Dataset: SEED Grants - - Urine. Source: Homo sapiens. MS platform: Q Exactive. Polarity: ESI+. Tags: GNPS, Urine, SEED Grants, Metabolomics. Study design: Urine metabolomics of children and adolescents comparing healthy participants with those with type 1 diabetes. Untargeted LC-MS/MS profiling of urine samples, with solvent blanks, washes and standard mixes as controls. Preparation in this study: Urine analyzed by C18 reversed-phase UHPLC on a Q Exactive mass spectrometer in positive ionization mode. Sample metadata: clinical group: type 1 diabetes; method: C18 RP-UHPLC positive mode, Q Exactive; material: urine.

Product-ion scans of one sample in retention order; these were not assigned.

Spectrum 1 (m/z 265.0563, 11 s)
major [>30%]: m/z 144.992, 163.003
moderate [5-30%]: m/z 61.040, 84.960, 98.986, 116.997, 130.050, 135.008, 177.967, 181.013, 205.024
minor [<5%]: m/z 101.986, 102.970, 210.005

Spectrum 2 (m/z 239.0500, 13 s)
major [>30%]: m/z 161.052, 179.018, 179.062, 197.028
moderate [5-30%]: m/z 84.960, 118.046, 119.030, 136.996, 143.041, 155.007, 162.053, 192.985, 216.951, 234.961

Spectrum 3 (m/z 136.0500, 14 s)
major [>30%]: m/z 119.030
moderate [5-30%]: m/z 56.965, 61.040, 84.960, 91.054, 100.024, 101.020, 118.035, 128.019, 136.048
minor [<5%]: m/z 102.970, 116.997, 118.046

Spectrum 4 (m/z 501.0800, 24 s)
major [>30%]: m/z 199.021, 245.074, 325.053
moderate [5-30%]: m/z 136.076, 145.049, 162.076, 165.055, 182.081, 188.054, 320.097, 326.056, 364.124, 501.081
minor [<5%]: m/z 164.920

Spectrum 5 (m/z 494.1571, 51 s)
major [>30%]: m/z 188.070
moderate [5-30%]: m/z 122.027, 127.039, 146.060, 164.038, 189.074, 205.097
minor [<5%]: m/z 306.044

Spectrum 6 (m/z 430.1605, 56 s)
major [>30%]: m/z 188.070
moderate [5-30%]: m/z 127.039, 146.060, 189.074, 205.097, 211.058, 241.073
minor [<5%]: m/z 114.066, 129.055, 144.081, 159.092, 194.081, 242.076, 245.034

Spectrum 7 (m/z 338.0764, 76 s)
major [>30%]: m/z 210.044, 236.023, 254.033, 278.044, 296.055
moderate [5-30%]: m/z 127.075, 192.033, 224.024, 228.054, 252.065, 272.045
minor [<5%]: m/z 206.045, 218.011, 255.037

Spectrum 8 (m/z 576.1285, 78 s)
major [>30%]: m/z 210.044, 236.023, 254.033, 327.101, 397.070, 415.081
moderate [5-30%]: m/z 192.033, 228.054, 345.112, 353.081, 398.074
minor [<5%]: m/z 211.047, 255.037, 272.043

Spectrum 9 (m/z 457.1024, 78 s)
major [>30%]: m/z 210.044, 236.023, 254.033, 397.071
moderate [5-30%]: m/z 192.033, 208.060, 228.054, 272.044, 327.101, 353.081, 398.073, 415.081
minor [<5%]: m/z 255.037, 345.112

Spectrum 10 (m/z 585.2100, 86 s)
major [>30%]: m/z 210.044, 254.033, 406.153
moderate [5-30%]: m/z 192.033, 236.022, 245.106, 397.072, 407.157
minor [<5%]: m/z 227.096, 346.133, 362.164, 407.109

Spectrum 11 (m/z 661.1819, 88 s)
major [>30%]: m/z 259.075, 277.085, 482.123
moderate [5-30%]: m/z 116.002, 134.012, 142.017, 160.028, 192.033, 206.048, 260.055, 260.079, 321.075, 438.135
minor [<5%]: m/z 483.127

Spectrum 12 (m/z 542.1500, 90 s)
major [>30%]: m/z 259.075, 277.085, 482.122
moderate [5-30%]: m/z 116.002, 130.050, 134.012, 160.029, 206.049, 218.049, 260.059, 277.115, 278.067, 321.074, 438.131
